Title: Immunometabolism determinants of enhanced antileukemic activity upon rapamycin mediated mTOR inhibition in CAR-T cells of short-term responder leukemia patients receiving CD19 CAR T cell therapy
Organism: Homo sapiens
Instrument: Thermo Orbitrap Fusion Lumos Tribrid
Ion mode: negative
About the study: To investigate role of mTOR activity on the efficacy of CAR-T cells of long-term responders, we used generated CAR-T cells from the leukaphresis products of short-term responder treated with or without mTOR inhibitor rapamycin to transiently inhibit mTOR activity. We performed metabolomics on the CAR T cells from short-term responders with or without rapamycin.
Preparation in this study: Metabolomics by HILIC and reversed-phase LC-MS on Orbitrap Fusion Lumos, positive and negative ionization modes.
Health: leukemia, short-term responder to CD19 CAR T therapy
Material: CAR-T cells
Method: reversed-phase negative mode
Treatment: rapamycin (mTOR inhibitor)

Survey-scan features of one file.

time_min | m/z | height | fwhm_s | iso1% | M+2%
16.56 | 581.044 | 2.7e5 | 13 | - | -
16.56 | 236.979 | 2.2e5 | 4 | - | -
16.56 | 584.998 | 2.2e5 | 7 | - | -
16.57 | 286.976 | 7.2e5 | 13 | - | -
16.57 | 461.006 | 7.2e5 | 95 | - | -
16.57 | 488.999 | 6.4e5 | 72 | - | -
16.57 | 375.007 | 6.2e5 | 90 | - | -
16.57 | 290.988 | 5.2e5 | 93 | - | -
16.57 | 278.987 | 4.9e5 | 86 | - | -
16.57 | 516.993 | 4.1e5 | 35 | - | -
16.57 | 190.994 | 3.7e5 | 113 | - | -
16.57 | 244.985 | 3.7e5 | 97 | - | -
16.57 | 526.996 | 3.6e5 | 85 | - | -
16.57 | 467.410 | 3.5e5 | 4 | - | -
16.57 | 540.993 | 3.5e5 | 64 | - | -
16.57 | 494.990 | 3.4e5 | 54 | - | -
16.57 | 378.983 | 3.2e5 | 49 | - | -
16.57 | 571.041 | 2.8e5 | 21 | - | -
16.57 | 609.018 | 2.6e5 | 6 | - | -
16.57 | 523.040 | 2.4e5 | 4 | - | -
16.57 | 392.004 | 2.3e5 | 11 | - | -
16.58 | 428.999 | 7.2e5 | 95 | - | -
16.58 | 535.021 | 6.1e5 | 75 | - | -
16.58 | 266.987 | 6.1e5 | 58 | - | -
16.58 | 345.016 | 6.0e5 | 96 | - | -
16.58 | 400.987 | 4.9e5 | 84 | - | -
16.58 | 270.981 | 3.5e5 | 100 | - | -
16.58 | 426.984 | 3.4e5 | 57 | - | -
16.58 | 617.025 | 3.4e5 | 41 | - | -
16.58 | 496.987 | 3.3e5 | 19 | - | -
16.58 | 356.979 | 3.3e5 | 27 | - | -
16.58 | 486.983 | 2.7e5 | 22 | - | -
16.58 | 625.011 | 2.6e5 | 7 | - | -
16.59 | 380.998 | 7.3e5 | 100 | - | -
16.59 | 454.996 | 4.7e5 | 77 | - | -
16.59 | 506.990 | 3.5e5 | 58 | - | -
16.59 | 128.997 | 3.2e5 | 111 | - | -
16.59 | 627.029 | 3.1e5 | 49 | - | -
16.59 | 591.009 | 3.0e5 | 35 | - | -
16.60 | 398.990 | 6.6e5 | 54 | - | -
16.60 | 545.025 | 6.1e5 | 98 | - | -
16.60 | 563.015 | 5.9e5 | 87 | - | -
16.60 | 553.012 | 5.0e5 | 98 | - | -
16.60 | 194.988 | 4.7e5 | 79 | - | -
16.60 | 572.998 | 4.5e5 | 34 | - | -
16.60 | 538.996 | 4.2e5 | 89 | - | -
16.60 | 524.999 | 4.0e5 | 75 | - | -
16.60 | 266.151 | 3.8e5 | 30 | - | -
16.60 | 729.017 | 3.7e5 | 28 | - | -
16.60 | 243.006 | 2.3e5 | 4 | - | -
16.60 | 466.996 | 6.8e5 | 74 | - | -
16.60 | 322.977 | 5.2e5 | 26 | - | -
16.60 | 487.002 | 4.9e5 | 86 | - | -
16.60 | 310.995 | 4.9e5 | 94 | - | -
16.60 | 548.999 | 4.5e5 | 35 | - | -
16.60 | 458.990 | 4.5e5 | 85 | - | -
16.60 | 402.984 | 4.2e5 | 54 | - | -
16.60 | 535.002 | 4.2e5 | 35 | - | -
16.60 | 192.989 | 3.8e5 | 75 | - | -
16.60 | 571.002 | 3.7e5 | 98 | - | -
16.60 | 711.027 | 3.4e5 | 99 | - | -
16.60 | 482.990 | 3.4e5 | 75 | - | -
16.60 | 484.987 | 3.3e5 | 48 | - | -
16.60 | 470.989 | 3.2e5 | 52 | - | -
16.60 | 307.019 | 2.9e5 | 25 | - | -
16.60 | 503.034 | 2.2e5 | 3 | - | -
16.61 | 292.985 | 6.5e5 | 58 | - | -
16.61 | 396.993 | 6.4e5 | 89 | - | -
16.61 | 543.009 | 6.2e5 | 87 | - | -
16.61 | 432.993 | 6.2e5 | 89 | - | -
16.61 | 525.018 | 6.1e5 | 95 | - | -
16.61 | 412.987 | 4.1e5 | 87 | - | -
16.61 | 583.002 | 4.1e5 | 83 | - | -
16.61 | 342.983 | 4.0e5 | 86 | - | -
16.61 | 573.019 | 3.8e5 | 93 | - | -
16.61 | 669.017 | 3.5e5 | 62 | - | -
16.61 | 559.002 | 3.5e5 | 93 | - | -
16.61 | 562.995 | 3.1e5 | 16 | - | -
16.61 | 687.007 | 2.7e5 | 6 | - | -
16.61 | 239.060 | 2.6e5 | 7 | - | -
16.62 | 465.000 | 6.5e5 | 73 | - | -
16.62 | 437.005 | 6.3e5 | 95 | - | -
16.62 | 511.040 | 5.6e5 | 103 | - | -
16.62 | 525.037 | 2.6e5 | 10 | - | -
16.62 | 394.977 | 2.4e5 | 11 | - | -
16.62 | 277.010 | 2.1e5 | 6 | - | -
16.63 | 352.987 | 7.1e5 | 55 | - | -
16.63 | 312.991 | 6.4e5 | 34 | - | -
16.63 | 497.006 | 6.3e5 | 82 | - | -
16.63 | 312.172 | 5.5e5 | 21 | - | -
16.63 | 587.014 | 5.4e5 | 109 | - | -
16.63 | 514.996 | 4.4e5 | 86 | - | -
16.63 | 433.030 | 2.9e5 | 146 | - | -
16.63 | 379.156 | 2.8e5 | 11 | - | -
16.63 | 697.010 | 2.7e5 | 4 | - | -
16.63 | 142.993 | 2.5e5 | 64 | - | -
16.64 | 511.002 | 5.7e5 | 80 | - | -
16.64 | 130.993 | 5.0e5 | 79 | - | -
16.64 | 611.034 | 4.2e5 | 35 | - | -
16.64 | 146.987 | 4.2e5 | 109 | - | -
16.64 | 581.006 | 3.8e5 | 87 | - | -
16.64 | 577.011 | 3.7e5 | 111 | - | -
16.64 | 605.026 | 2.7e5 | 7 | - | -
16.64 | 589.012 | 2.6e5 | 26 | - | -
16.64 | 224.998 | 2.1e5 | 5 | - | -
16.65 | 343.000 | 7.3e5 | 85 | - | -
16.65 | 531.009 | 7.1e5 | 83 | - | -
16.65 | 490.996 | 6.1e5 | 87 | - | -
16.65 | 314.988 | 5.3e5 | 94 | - | -
16.65 | 388.986 | 4.1e5 | 38 | - | -
16.65 | 204.989 | 3.7e5 | 89 | - | -
16.65 | 417.036 | 3.4e5 | 98 | - | -
16.65 | 591.028 | 2.8e5 | 23 | - | -
16.65 | 416.981 | 2.8e5 | 16 | - | -
16.65 | 460.987 | 2.8e5 | 47 | - | -
16.65 | 595.002 | 2.5e5 | 9 | - | -
16.66 | 318.982 | 7.0e5 | 69 | - | -
16.66 | 170.988 | 6.8e5 | 109 | - | -
16.66 | 372.992 | 5.8e5 | 76 | - | -
16.66 | 575.015 | 5.0e5 | 81 | - | -
16.66 | 444.994 | 4.7e5 | 76 | - | -
16.66 | 404.981 | 4.5e5 | 31 | - | -
16.66 | 368.981 | 3.5e5 | 49 | - | -
16.66 | 180.989 | 2.3e5 | 9 | - | -
16.66 | 515.033 | 2.1e5 | 5 | - | -
16.67 | 561.037 | 6.0e5 | 109 | - | -
16.67 | 480.993 | 5.2e5 | 58 | - | -
16.67 | 424.987 | 4.7e5 | 37 | - | -
16.67 | 304.985 | 4.5e5 | 98 | - | -
16.67 | 645.019 | 3.2e5 | 25 | - | -
16.67 | 443.033 | 2.8e5 | 106 | - | -
16.68 | 495.028 | 6.4e5 | 110 | - | -
16.68 | 523.002 | 6.0e5 | 97 | - | -
16.68 | 180.973 | 5.6e5 | 22 | - | -
16.68 | 512.999 | 5.1e5 | 84 | - | -
16.68 | 362.989 | 4.3e5 | 90 | - | -
16.68 | 609.038 | 3.2e5 | 23 | - | -
16.68 | 162.982 | 2.9e5 | 39 | - | -
16.68 | 465.054 | 2.9e5 | 20 | - | -
16.68 | 609.018 | 2.7e5 | 7 | - | -
16.68 | 375.026 | 2.6e5 | 9 | - | -
16.68 | 464.980 | 2.3e5 | 7 | - | -
16.68 | 525.056 | 2.3e5 | 10 | - | -
16.69 | 280.984 | 7.3e5 | 30 | - | -
16.69 | 434.990 | 6.0e5 | 34 | - | -
16.69 | 555.008 | 6.0e5 | 95 | - | -
16.69 | 456.993 | 5.9e5 | 49 | - | -
16.69 | 420.993 | 5.8e5 | 55 | - | -
16.69 | 344.979 | 5.4e5 | 31 | - | -
16.69 | 446.990 | 5.2e5 | 62 | - | -
16.69 | 422.990 | 3.8e5 | 85 | - | -
16.69 | 551.015 | 3.6e5 | 35 | - | -
16.69 | 297.153 | 3.6e5 | 33 | - | -
16.69 | 557.006 | 3.4e5 | 90 | - | -
16.69 | 733.028 | 3.4e5 | 35 | - | -
16.69 | 579.009 | 3.3e5 | 14 | - | -
16.69 | 389.023 | 3.2e5 | 106 | - | -
16.69 | 330.982 | 2.4e5 | 10 | - | -
16.69 | 495.046 | 2.3e5 | 5 | - | -
16.70 | 436.987 | 6.7e5 | 34 | - | -
16.70 | 565.011 | 6.6e5 | 105 | - | -
16.70 | 483.045 | 5.7e5 | 36 | - | -
16.70 | 557.025 | 5.6e5 | 35 | - | -
16.70 | 442.996 | 5.0e5 | 86 | - | -
16.70 | 629.024 | 4.5e5 | 104 | - | -
16.70 | 559.021 | 4.4e5 | 35 | - | -
16.70 | 647.015 | 4.1e5 | 91 | - | -
16.70 | 448.987 | 4.0e5 | 84 | - | -
16.70 | 452.923 | 3.8e5 | 16 | - | -
16.70 | 560.999 | 3.4e5 | 50 | - | -
16.70 | 449.043 | 3.2e5 | 26 | - | -
16.70 | 233.004 | 3.0e5 | 34 | - | -
16.70 | 623.017 | 2.7e5 | 5 | - | -
16.70 | 508.986 | 2.6e5 | 30 | - | -
16.70 | 285.016 | 2.3e5 | 12 | - | -
16.71 | 384.935 | 5.6e5 | 18 | - | -
16.71 | 597.018 | 5.5e5 | 112 | - | -
16.71 | 593.044 | 4.0e5 | 98 | - | -
16.71 | 518.990 | 3.8e5 | 87 | - | -
16.71 | 607.022 | 3.5e5 | 98 | - | -
16.71 | 599.015 | 3.4e5 | 19 | - | -
16.71 | 450.984 | 3.3e5 | 36 | - | -
16.71 | 391.020 | 3.2e5 | 49 | - | -
16.71 | 372.974 | 2.9e5 | 10 | - | -
16.71 | 575.053 | 2.7e5 | 13 | - | -
16.71 | 488.023 | 2.5e5 | 11 | - | -
16.71 | 545.043 | 2.3e5 | 7 | - | -
16.73 | 392.981 | 2.9e5 | 36 | - | -
16.73 | 715.037 | 2.7e5 | 6 | - | -
16.73 | 591.010 | 2.7e5 | 8 | - | -
16.73 | 625.013 | 2.6e5 | 11 | - | -
16.74 | 477.018 | 7.1e5 | 105 | - | -
16.74 | 452.999 | 6.4e5 | 62 | - | -
16.74 | 467.034 | 6.1e5 | 94 | - | -
16.74 | 383.189 | 3.4e5 | 5 | - | -
16.74 | 227.054 | 3.0e5 | 15 | - | -
16.74 | 615.046 | 3.0e5 | 4 | - | -
16.74 | 693.036 | 2.8e5 | 17 | - | -
16.74 | 523.040 | 2.5e5 | 8 | - | -
16.74 | 224.998 | 2.2e5 | 3 | - | -
16.74 | 253.010 | 2.2e5 | 19 | - | -
16.74 | 155.071 | 2.0e5 | 22 | - | -
16.75 | 528.993 | 3.6e5 | 63 | - | -
16.75 | 212.998 | 2.6e5 | 24 | - | -
16.75 | 627.030 | 2.6e5 | 4 | - | -
16.76 | 165.041 | 4.6e5 | 18 | - | -
16.77 | 438.984 | 2.1e5 | 4 | - | -
16.77 | 549.525 | 4.6e5 | 15 | 38 | -
16.77 | 259.119 | 3.6e5 | 39 | - | -
16.77 | 743.033 | 3.3e5 | 6 | - | -
16.77 | 805.196 | 2.8e5 | 8 | - | -
16.77 | 164.997 | 2.2e5 | 9 | - | -
16.77 | 345.156 | 2.1e5 | 28 | - | -
16.78 | 149.010 | 3.0e5 | 10 | - | -
16.78 | 503.034 | 1.9e5 | 5 | - | -
16.80 | 803.197 | 5.5e5 | 10 | - | -
16.80 | 239.060 | 4.4e5 | 10 | - | -
16.80 | 493.426 | 3.0e5 | 6 | - | -
16.80 | 201.113 | 2.7e5 | 39 | - | -
16.80 | 520.910 | 2.6e5 | 4 | - | -
16.80 | 711.026 | 2.6e5 | 4 | - | -
16.80 | 496.987 | 2.4e5 | 6 | - | -
16.80 | 171.007 | 2.4e5 | 18 | - | -
16.80 | 118.927 | 2.1e5 | 26 | - | -
16.80 | 245.103 | 3.1e5 | 42 | - | -
16.80 | 145.051 | 2.4e5 | 71 | - | -
16.80 | 263.012 | 2.2e5 | 7 | - | -
16.80 | 317.161 | 2.0e5 | 33 | - | -
16.81 | 273.134 | 3.3e5 | 190 | - | -
16.81 | 223.020 | 2.0e5 | 13 | - | -
16.81 | 271.119 | 1.9e5 | 24 | - | -
16.82 | 804.198 | 3.6e5 | 9 | - | -
16.82 | 748.528 | 3.5e5 | 24 | - | -
16.82 | 870.547 | 2.6e5 | 12 | - | -
16.83 | 201.077 | 2.5e5 | 32 | - | -
16.84 | 315.145 | 2.1e5 | 24 | - | -
16.84 | 185.003 | 1.8e5 | 6 | - | -
16.84 | 173.082 | 1.7e5 | 29 | - | -
16.84 | 171.066 | 1.5e5 | 5 | - | -
16.86 | 150.056 | 2.0e5 | 8 | - | -
16.86 | 373.187 | 1.6e5 | 28 | - | -
16.87 | 248.998 | 1.4e5 | 10 | - | -
16.88 | 398.887 | 2.7e5 | 7 | - | -
16.88 | 464.879 | 2.4e5 | 7 | - | -
16.88 | 224.998 | 1.5e5 | 5 | - | -
16.89 | 396.891 | 6.4e5 | 8 | - | -
16.89 | 330.899 | 3.9e5 | 9 | - | -
16.90 | 262.912 | 4.2e5 | 10 | - | -
16.90 | 387.202 | 1.4e5 | 25 | - | -
16.90 | 142.993 | 1.3e5 | 2 | - | -
16.91 | 544.822 | 2.3e5 | 9 | - | -
16.91 | 546.818 | 2.0e5 | 4 | - | -
16.92 | 408.847 | 5.8e5 | 6 | - | -
16.92 | 226.966 | 5.2e5 | 7 | - | -
16.92 | 476.835 | 4.9e5 | 7 | - | -
16.92 | 148.939 | 3.7e5 | 9 | - | -
16.92 | 130.984 | 3.6e5 | 7 | - | -
16.92 | 104.929 | 3.6e5 | 10 | - | -
16.92 | 478.830 | 3.4e5 | 6 | - | -
16.92 | 490.786 | 3.1e5 | 5 | - | -
16.92 | 374.897 | 2.6e5 | 6 | - | -
16.92 | 442.884 | 2.1e5 | 4 | - | -
16.92 | 294.953 | 2.0e5 | 7 | - | -
16.92 | 142.929 | 1.8e5 | 7 | - | -
16.92 | 558.773 | 1.7e5 | 4 | - | -
16.92 | 332.827 | 1.6e5 | 3 | - | -
16.92 | 330.831 | 1.4e5 | 5 | - | -
16.92 | 419.193 | 1.2e5 | 27 | - | -
16.93 | 306.909 | 7.1e5 | 6 | - | -
16.93 | 308.906 | 3.7e5 | 5 | - | -
16.93 | 392.838 | 2.8e5 | 6 | - | -
16.93 | 488.790 | 2.2e5 | 5 | - | -
16.93 | 130.940 | 1.8e5 | 9 | - | -
16.93 | 150.916 | 1.4e5 | 7 | - | -
16.93 | 456.836 | 1.4e5 | 3 | - | -
16.93 | 193.927 | 1.3e5 | 6 | - | -
16.93 | 272.959 | 1.2e5 | 3 | - | -
16.94 | 410.843 | 3.8e5 | 6 | - | -
16.94 | 390.842 | 3.1e5 | 6 | - | -
16.94 | 136.895 | 2.2e5 | 12 | - | -
16.94 | 196.922 | 2.1e5 | 8 | - | -
16.94 | 447.224 | 1.2e5 | 26 | - | -
16.94 | 185.082 | 1.1e5 | 4 | - | -
16.94 | 538.805 | 2.4e5 | 6 | - | -
16.94 | 454.841 | 1.7e5 | 6 | - | -
16.94 | 550.996 | 1.1e5 | 17 | - | -
16.95 | 129.936 | 6.6e5 | 17 | - | -
16.95 | 288.937 | 4.2e5 | 8 | - | -
16.95 | 540.801 | 1.8e5 | 6 | - | -
16.95 | 177.903 | 1.6e5 | 30 | - | -
16.95 | 606.793 | 1.2e5 | 3 | - | -
16.95 | 347.171 | 1.1e5 | 22 | - | -
16.95 | 257.139 | 1.0e5 | 31 | - | -
16.96 | 470.818 | 2.3e5 | 6 | - | -
16.96 | 472.813 | 1.5e5 | 6 | - | -
16.97 | 324.882 | 4.8e5 | 7 | - | -
16.97 | 458.862 | 3.9e5 | 10 | - | -
16.97 | 392.870 | 2.8e5 | 8 | - | -
16.97 | 372.901 | 2.7e5 | 8 | - | -
16.97 | 452.845 | 1.6e5 | 5 | - | -
16.97 | 743.543 | 1.2e5 | 18 | - | -
16.97 | 243.087 | 1.1e5 | 5 | - | -
16.99 | 390.874 | 6.0e5 | 9 | - | -
16.99 | 178.949 | 1.8e5 | 9 | - | -
16.99 | 520.832 | 1.7e5 | 5 | - | -
16.99 | 460.858 | 1.7e5 | 7 | - | -
16.99 | 243.160 | 1.3e5 | 20 | - | -
16.99 | 229.108 | 1.1e5 | 30 | - | -
16.99 | 242.176 | 1.1e5 | 27 | - | -
16.99 | 304.914 | 7.4e5 | 7 | - | -
16.99 | 146.961 | 6.5e5 | 10 | - | -
16.99 | 856.602 | 1.9e5 | 23 | - | -
16.99 | 426.984 | 1.1e5 | 4 | - | -
16.99 | 208.984 | 1.0e5 | 9 | - | -
16.99 | 328.985 | 9.7e4 | 6 | - | -
17.00 | 362.875 | 3.4e5 | 29 | - | -
17.00 | 742.540 | 3.1e5 | 32 | - | -
17.00 | 319.890 | 1.3e5 | 8 | - | -
17.01 | 189.932 | 4.2e5 | 22 | - | -
17.01 | 164.927 | 2.1e5 | 41 | - | -
17.01 | 452.411 | 1.9e5 | 11 | - | -
17.01 | 440.889 | 1.4e5 | 7 | - | -
17.01 | 273.098 | 9.7e4 | 36 | - | -
17.02 | 310.931 | 3.6e5 | 19 | - | -
17.02 | 766.539 | 2.3e5 | 23 | - | -
17.02 | 378.918 | 2.3e5 | 19 | - | -
17.02 | 160.936 | 1.6e5 | 25 | - | -
17.02 | 171.066 | 1.3e5 | 49 | - | -
17.02 | 275.150 | 1.2e5 | 20 | - | -
17.02 | 164.997 | 9.1e4 | 8 | - | -
17.03 | 549.000 | 1.2e5 | 23 | - | -
17.03 | 246.886 | 1.1e5 | 27 | - | -
17.03 | 357.192 | 1.0e5 | 21 | - | -
17.03 | 233.004 | 1.0e5 | 7 | - | -
17.04 | 145.942 | 2.0e5 | 28 | - | -
17.04 | 748.569 | 1.9e5 | 23 | - | -
17.04 | 607.023 | 1.3e5 | 14 | - | -
17.04 | 185.082 | 1.1e5 | 29 | - | -
17.04 | 227.054 | 1.0e5 | 18 | - | -
17.04 | 449.240 | 9.7e4 | 21 | - | -
17.04 | 343.140 | 8.8e4 | 3 | - | -
17.04 | 894.548 | 8.6e4 | 7 | - | -
17.05 | 828.574 | 7.2e5 | 29 | 45 | -
17.05 | 854.591 | 6.7e5 | 28 | 58 | -
17.05 | 830.591 | 6.6e5 | 28 | 48 | -
17.05 | 446.906 | 1.2e5 | 15 | - | -
17.05 | 767.543 | 1.2e5 | 13 | - | -
17.05 | 778.561 | 1.1e5 | 4 | - | -
17.05 | 516.994 | 1.1e5 | 5 | - | -
17.05 | 583.002 | 9.7e4 | 10 | - | -
17.05 | 375.202 | 9.5e4 | 7 | - | -
17.07 | 257.919 | 1.2e5 | 15 | - | -
17.07 | 838.597 | 1.0e5 | 8 | - | -
17.08 | 852.576 | 2.3e5 | 22 | 54 | -
17.08 | 309.174 | 1.2e5 | 30 | - | -
17.08 | 129.056 | 1.2e5 | 31 | - | -
17.08 | 313.165 | 1.2e5 | 20 | - | -
17.09 | 747.566 | 4.3e5 | 23 | - | -
17.09 | 142.897 | 1.1e5 | 49 | - | -
17.09 | 832.599 | 1.1e5 | 9 | - | -
17.09 | 880.606 | 1.0e5 | 14 | - | -
17.09 | 435.958 | 1.0e5 | 9 | - | -
17.09 | 331.140 | 1.0e5 | 24 | - | -
17.09 | 776.547 | 8.2e4 | 8 | - | -
17.10 | 232.932 | 1.3e5 | 30 | - | -
17.10 | 773.582 | 1.1e5 | 14 | - | -
17.10 | 375.166 | 9.9e4 | 22 | - | -
17.10 | 166.051 | 2.4e5 | 43 | - | -
17.10 | 231.087 | 1.2e5 | 37 | - | -
17.10 | 255.087 | 1.1e5 | 27 | - | -
17.10 | 301.129 | 1.1e5 | 20 | - | -
17.10 | 187.061 | 1.1e5 | 27 | - | -
17.10 | 559.041 | 9.4e4 | 5 | - | -
17.10 | 560.999 | 7.7e4 | 7 | - | -
17.11 | 186.999 | 1.0e5 | 31 | - | -
17.12 | 367.906 | 1.3e5 | 22 | - | -
17.12 | 778.561 | 1.1e5 | 9 | - | -
17.12 | 538.997 | 9.9e4 | 3 | - | -
17.12 | 589.032 | 9.8e4 | 7 | - | -
17.12 | 266.988 | 9.1e4 | 6 | - | -
17.12 | 496.987 | 8.4e4 | 12 | - | -
17.13 | 217.108 | 1.1e5 | 35 | - | -
17.13 | 549.038 | 9.6e4 | 20 | - | -
17.13 | 477.234 | 8.7e4 | 5 | - | -
17.13 | 248.582 | 8.5e4 | 14 | - | -
17.14 | 187.942 | 2.7e5 | 39 | - | -
17.14 | 299.919 | 2.1e5 | 33 | - | -
17.14 | 493.031 | 1.1e5 | 16 | - | -
17.14 | 627.029 | 1.0e5 | 6 | - | -
17.14 | 543.028 | 8.1e4 | 16 | - | -
17.16 | 566.346 | 8.8e4 | 7 | - | -
17.16 | 230.988 | 6.8e4 | 5 | - | -
17.16 | 422.991 | 9.9e4 | 7 | - | -
17.16 | 555.029 | 9.5e4 | 26 | - | -
17.16 | 491.034 | 8.0e4 | 14 | - | -
17.16 | 227.093 | 7.1e4 | 5 | - | -
17.16 | 229.937 | 6.9e4 | 5 | - | -
17.17 | 203.937 | 8.4e4 | 3 | - | -
17.17 | 241.072 | 8.4e4 | 32 | - | -
17.17 | 516.993 | 8.0e4 | 24 | - | -
